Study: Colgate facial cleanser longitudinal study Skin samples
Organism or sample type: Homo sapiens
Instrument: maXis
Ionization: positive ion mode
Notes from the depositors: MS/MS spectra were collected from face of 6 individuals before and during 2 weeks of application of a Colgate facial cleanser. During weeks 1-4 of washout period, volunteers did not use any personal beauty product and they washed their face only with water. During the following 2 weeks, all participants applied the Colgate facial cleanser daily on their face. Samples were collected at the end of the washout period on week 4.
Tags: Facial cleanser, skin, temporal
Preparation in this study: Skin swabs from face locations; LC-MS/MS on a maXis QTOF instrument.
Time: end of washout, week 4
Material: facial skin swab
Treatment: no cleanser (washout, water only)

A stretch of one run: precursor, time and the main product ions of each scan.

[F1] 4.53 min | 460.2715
153.0956=26
164.1119=21
167.1150=33
193.1039=18
199.0758=32
211.0971=15
211.1389=20
215.1217=19
218.0168=20
221.1196=19
226.2079=22
228.2198=19
239.1730=19
242.1595=21
247.1613=19
248.0923=15
248.2390=20
251.1268=24
259.1664=20
259.2047=17
288.1635=78
289.1685=21
321.2481=54
322.2449=18
323.1105=28
339.2505=20
340.2767=17
344.2086=15
350.1141=15
367.2599=18
368.1267=26
397.2336=19
424.2626=16
425.2740=29
458.2684=38
460.2737=100

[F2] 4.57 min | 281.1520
107.0483=28
108.9983=3
117.0728=8
133.0591=17
135.1112=9
167.9436=3
168.0538=9
171.1151=9
177.0901=11
177.1290=6
187.1061=8
188.1080=6
197.0554=3
198.0536=6
199.0643=5
207.1724=6
211.0759=18
212.0715=7
213.0920=13
221.1885=9
225.0869=19
230.1079=5
234.1316=10
235.1550=7
236.8505=3
239.1061=32
253.1543=6
263.1542=10
263.2010=4
265.1515=6
275.1656=12
279.1920=8
279.2215=3
281.1504=100

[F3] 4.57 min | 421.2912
95.0871=8
97.0626=7
111.0792=10
139.0398=8
143.1096=8
149.0878=10
169.0564=6
177.1716=7
184.1104=7
205.0863=10
207.0930=9
207.1173=8
233.0895=17
233.1481=6
240.2359=16
248.2336=5
249.1084=9
249.1507=5
251.1409=12
269.2004=9
271.1879=9
289.1775=9
293.1763=8
307.1507=8
342.9829=4
345.2382=6
392.1218=8
393.2279=5
398.1242=11
402.2352=5
402.2719=7
403.2909=7
404.2945=5
419.1912=5
419.2719=37
421.2935=100

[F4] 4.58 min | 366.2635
109.0266=50
131.0635=65
134.0985=49
156.0707=14
184.0696=49
192.0263=60
192.0733=40
198.1152=52
207.1357=22
221.1136=76
255.0424=22
260.0425=64
273.1824=60
278.1007=34
304.2588=63
307.1390=39
325.0911=71
326.1204=79
341.2370=30
345.1109=33
347.1331=12
348.2477=87
348.2706=76
349.2251=21
366.2688=100

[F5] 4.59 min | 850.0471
83.0507=12
207.0695=7
221.1217=9
235.9688=9
236.9581=7
240.2326=9
245.1534=7
292.9350=10
302.2624=7
309.1606=8
317.9326=8
319.9274=12
332.9722=7
334.1658=7
339.9333=7
349.1978=7
357.1035=7
391.1913=7
391.9337=7
407.2214=7
431.9448=8
434.1872=7
437.2917=8
445.2808=9
466.1298=8
471.9560=8
491.3054=10
563.9662=13
577.4634=12
655.9641=7
675.9793=19
767.8912=7
799.2557=9
808.0021=100
809.0015=28
850.0400=34

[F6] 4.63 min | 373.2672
130.0404=26
203.1179=10
209.1808=24
217.0841=17
227.1886=34
233.1913=26
239.1258=22
240.2292=72
279.2350=54
284.1138=24
288.0030=10
328.3898=7
332.0457=10
335.2591=27
349.1436=27
357.1646=22
371.2382=100

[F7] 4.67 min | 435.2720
81.0684=5
145.1004=6
171.0998=4
175.1071=4
183.1026=7
195.1285=4
232.0956=4
233.0675=4
235.1192=5
247.0817=6
255.0661=5
267.2047=8
273.0973=5
274.1470=5
280.2527=6
286.1541=6
291.1577=5
292.1883=6
317.1726=3
319.1881=10
320.2075=5
323.1062=5
335.1783=5
391.2640=7
392.2455=6
397.2291=4
401.2243=4
407.1377=6
415.2320=5
417.1936=5
417.2603=7
418.2612=5
433.2183=9
433.2540=9
433.2981=4
435.2687=100

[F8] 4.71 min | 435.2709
121.0377=4
139.0485=9
186.1172=9
207.1721=9
225.0987=7
227.1301=9
251.1172=8
262.0854=6
288.0916=6
307.1822=4
312.9805=6
315.1680=6
324.2425=11
325.1457=4
333.2076=4
335.1795=9
349.2114=9
361.2121=6
376.1869=7
390.2893=7
414.1427=4
417.2629=16
418.2720=5
419.2163=5
419.2430=5
421.2624=5
433.2540=24
433.2959=9
435.2703=100

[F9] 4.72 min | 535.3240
93.0691=15
107.0830=15
154.0920=19
163.0743=17
165.0581=13
173.1245=16
184.0825=13
187.1117=11
215.1253=10
216.1053=14
219.1137=20
227.0217=15
232.0726=10
253.1057=17
277.1449=19
277.2167=14
279.1876=11
291.1544=17
309.1557=10
311.1507=10
317.1263=10
333.2060=17
337.1927=13
349.1618=11
361.2094=12
379.2817=13
394.2330=13
419.2376=18
425.0969=10
434.2625=11
467.1460=10
490.3030=11
517.3257=12
533.3106=58
533.4227=11
535.3168=100

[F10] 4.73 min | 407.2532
97.0334=6
107.0840=6
109.1000=5
125.0543=4
139.0498=9
165.0600=5
176.0802=3
193.0621=5
197.1150=6
208.1174=5
211.1245=5
219.1413=5
233.0711=7
250.1560=4
251.1894=6
257.0436=5
267.1601=4
274.1920=5
279.0883=5
290.1766=4
311.1757=4
331.2285=4
334.2106=4
335.1763=6
343.2435=4
355.2021=5
356.1512=4
371.2609=3
373.1382=5
374.1371=6
381.1586=4
387.2426=4
389.2418=3
405.2188=3
405.2537=4
407.2516=100

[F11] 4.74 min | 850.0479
216.9508=7
227.9263=6
239.1469=5
245.1419=6
248.9140=6
265.9286=7
267.0100=7
285.0792=7
299.9268=8
317.9333=7
323.1495=6
330.1617=8
381.9429=5
389.1502=6
393.2570=6
399.2056=5
409.1236=7
461.2883=6
478.2738=5
481.9862=6
531.2697=6
563.9788=8
569.3356=5
583.9529=7
587.2191=7
599.2695=8
642.2306=6
655.9623=7
675.9869=23
693.9834=6
739.0716=6
807.9952=100
809.0040=22
846.3828=6
848.4733=5
850.0513=38

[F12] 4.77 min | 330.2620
95.0838=96
109.0611=55
123.0809=40
130.0568=42
141.0924=40
143.9167=12
149.0594=100
159.0990=31
183.0932=34
187.1101=62
207.1018=19
217.1541=40
220.1475=31
233.1143=35
241.1747=38
271.0950=29
272.1132=39
277.2247=25
279.1335=32
295.2232=10
314.2972=26

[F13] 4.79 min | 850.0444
175.9917=7
191.9853=11
207.1368=8
237.1526=8
237.9711=7
240.2349=7
248.1004=9
263.0993=7
268.9547=7
297.1445=10
319.9330=11
331.1166=7
334.1794=8
339.9532=7
341.1595=9
366.2343=8
373.1219=7
373.1631=9
383.1448=10
389.9432=8
399.2475=8
432.9352=8
471.9674=11
508.3130=9
524.9817=7
563.9646=12
577.3003=11
592.2952=8
597.2684=10
617.1837=7
675.9833=14
807.9949=100
809.0110=36
814.2796=7
848.4549=17
850.0538=38

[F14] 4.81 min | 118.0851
118.0895=100
118.1217=12

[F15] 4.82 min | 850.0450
169.0867=5
178.0645=5
205.0894=8
229.1437=7
229.9221=7
230.1508=5
231.0938=5
245.9361=6
276.9589=7
277.1396=8
289.0877=5
291.1505=5
315.1091=6
319.9345=12
330.9886=9
337.9625=9
341.1730=6
409.9399=6
417.2732=6
426.1732=9
432.9320=9
462.0003=6
515.2749=6
523.9171=8
525.3372=8
531.0426=5
533.3159=7
581.9764=8
625.2299=7
655.9850=7
661.2174=5
675.9749=23
684.4164=7
808.0047=100
809.0118=18
850.0414=25

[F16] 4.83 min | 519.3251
109.0695=19
113.0961=22
165.0894=19
175.0265=13
188.0660=23
208.0680=10
210.9948=15
219.1195=11
221.1918=18
234.0689=21
236.1775=14
246.0630=12
255.2004=13
261.1331=13
264.1706=13
269.1195=10
271.1997=13
272.2042=17
293.1842=25
311.2166=16
322.2075=13
335.1900=13
342.9138=11
357.8948=12
366.2187=19
375.2720=24
376.8558=12
419.2286=11
430.1304=20
441.2318=11
485.2716=14
489.4852=19
503.3475=18
509.2838=15
517.2825=13
519.3193=100

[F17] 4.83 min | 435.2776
96.0804=44
97.0639=40
123.0793=38
151.0697=56
165.0871=36
170.1127=42
189.1038=27
213.0021=33
221.2263=69
229.0959=57
251.1737=37
255.9829=50
273.1660=30
277.2151=14
279.2443=42
285.1403=47
285.2129=30
310.2130=44
313.1406=31
334.2636=27
337.1993=48
340.2290=49
351.2298=32
366.2591=52
388.2822=38
391.1433=27
417.2768=68
419.1612=29
433.2286=35
433.2580=100

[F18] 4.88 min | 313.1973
99.0402=8
114.0575=9
125.0946=13
129.0603=11
133.0941=9
137.0947=25
139.9310=3
149.0591=18
166.1376=7
167.1451=10
171.0971=8
173.1028=6
221.1896=9
237.1163=9
239.0506=2
247.1992=6
250.2455=10
251.1982=11
255.1196=8
262.2424=14
271.2681=18
273.0964=10
277.1904=9
280.1956=8
280.2675=15
293.2223=4
296.3541=8
311.1409=8
311.1828=6
313.1999=100

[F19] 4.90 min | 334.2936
81.0723=15
102.0516=7
123.0368=11
125.0251=8
129.8728=3
133.1023=9
159.1156=9
240.7460=3
250.2522=7
252.2380=6
268.2626=6
274.2448=8
277.1088=6
280.2585=6
281.2622=5
289.1676=6
290.2180=9
311.1742=3
316.2812=30
317.1799=11
317.2001=13
317.2860=6
327.1077=4
329.3793=8
332.2942=3
332.3782=4
334.2910=100

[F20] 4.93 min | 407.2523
101.0587=29
110.0700=38
123.0428=40
199.0993=41
208.1203=26
239.1321=26
243.1873=24
245.2317=38
261.2212=28
278.0149=20
282.2025=14
303.9917=32
306.1714=9
307.1836=29
308.9623=9
311.2024=21
312.1915=26
317.1951=30
325.1121=26
334.2708=18
336.2104=15
349.1698=25
351.2448=23
360.2526=37
367.1057=16
371.2386=17
372.2831=29
385.1102=32
389.0506=20
389.2472=83
403.9434=14
405.2131=49
405.2408=40
407.2473=100

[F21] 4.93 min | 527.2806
96.0884=5
113.0961=8
116.0672=4
160.1157=6
163.1177=7
175.1102=6
176.1082=5
182.0800=6
183.1064=6
191.0651=5
193.1293=6
207.0923=5
209.0754=4
211.1753=6
216.1330=4
217.1141=5
245.1417=6
246.0728=5
249.1490=6
250.2491=5
253.1088=9
285.1177=5
297.1020=5
311.2597=5
317.1009=7
323.1819=5
345.1955=5
353.9048=4
397.2317=6
411.2562=6
415.2701=5
471.1992=5
489.2218=5
515.2646=5
525.2730=17
527.2825=100

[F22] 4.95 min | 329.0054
84.0410=21
98.9815=79
99.0801=20
101.0670=13
116.9950=20
125.0933=18
129.0657=62
130.0305=22
130.0491=100
147.0753=55
165.0885=18
174.9919=33
176.9574=14
176.9863=17
183.1727=20
192.0856=24
193.1708=16
200.1841=20
201.1484=20
205.0943=14
247.2523=18
249.1917=15
250.9821=25
251.0067=30
252.9959=61
254.0021=16
255.0072=15
284.1698=14
293.2183=16
311.1725=31
311.2005=16
311.2357=16
312.2000=15
327.0184=13
327.1849=16
329.0049=34

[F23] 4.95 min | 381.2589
146.1130=21
147.0868=13
181.0540=18
189.0763=9
212.1499=19
215.0874=12
215.1643=12
217.1550=20
227.9726=14
236.1721=18
252.1326=13
255.1511=21
269.0932=10
277.1485=14
300.2286=9
305.1833=13
317.2151=21
326.1763=5
347.1975=11
361.2586=13
362.2307=8
363.2377=25
368.2072=13
377.8917=5
379.1572=11
379.2565=13
381.2542=100

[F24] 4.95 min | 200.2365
159.0719=11
176.9701=12
183.1407=13
200.2344=100

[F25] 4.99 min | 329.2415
83.0588=23
98.9841=91
119.0864=18
129.0402=17
129.0668=63
130.0465=70
133.0049=15
137.0026=23
147.0788=30
165.1588=27
168.1383=25
174.9925=36
176.9904=16
181.1321=10
183.1647=12
189.1252=21
199.1736=23
200.1933=10
203.1194=19
204.1339=14
214.2192=13
222.1180=14
226.1749=18
251.1679=17
252.9625=26
252.9903=25
275.2018=26
276.1989=14
282.2348=19
283.2238=18
308.2083=20
309.1873=20
312.2177=26
327.1988=14
327.2284=15
329.2463=100

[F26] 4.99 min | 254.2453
95.0795=60
97.0657=100
107.0833=72
137.0948=73
179.1766=60
199.1662=81
209.1084=42
217.1993=75
227.1294=62
235.2037=27
237.1851=56
237.2242=48

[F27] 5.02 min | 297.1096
85.0137=4
95.0770=14
97.1058=9
103.0305=19
109.0987=13
121.1040=7
137.1296=18
150.9677=19
159.1220=9
163.1042=20
163.1478=21
169.0710=15
173.1364=12
221.2271=13
239.2321=25
240.2424=15
241.1673=8
257.2081=19
262.2325=12
295.1343=8
295.2174=15
297.1122=100

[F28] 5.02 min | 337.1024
124.1095=6
199.9846=6
226.1431=6
248.1951=8
272.1529=2
291.1899=4
296.1493=4
297.1104=10
318.2759=4
319.2237=6
335.2106=11
337.1009=100

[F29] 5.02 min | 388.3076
85.0266=8
131.0856=10
131.9702=12
132.0608=10
205.0607=13
209.1944=17
212.9330=5
241.1345=8
245.1332=6
249.2589=8
286.1422=6
304.1533=4
305.1885=6
332.2039=5
334.2661=4
352.2906=10
360.0933=5
367.0526=5
369.1863=9
370.2899=12
371.1854=7
383.1125=2
384.0959=4
385.3982=4
386.0432=6
386.2362=8
388.3055=100

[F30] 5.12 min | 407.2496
115.0383=22
156.0721=19
180.1142=20
193.1010=13
229.1672=15
257.0608=17
275.1601=18
293.2021=15
299.1473=15
305.1817=12
306.2196=16
307.1139=16
312.1619=16
325.1045=9
337.1261=15
360.2211=22
362.3014=13
389.2426=17
390.2487=6
395.1400=17
405.2195=12
405.2572=36
407.2476=100
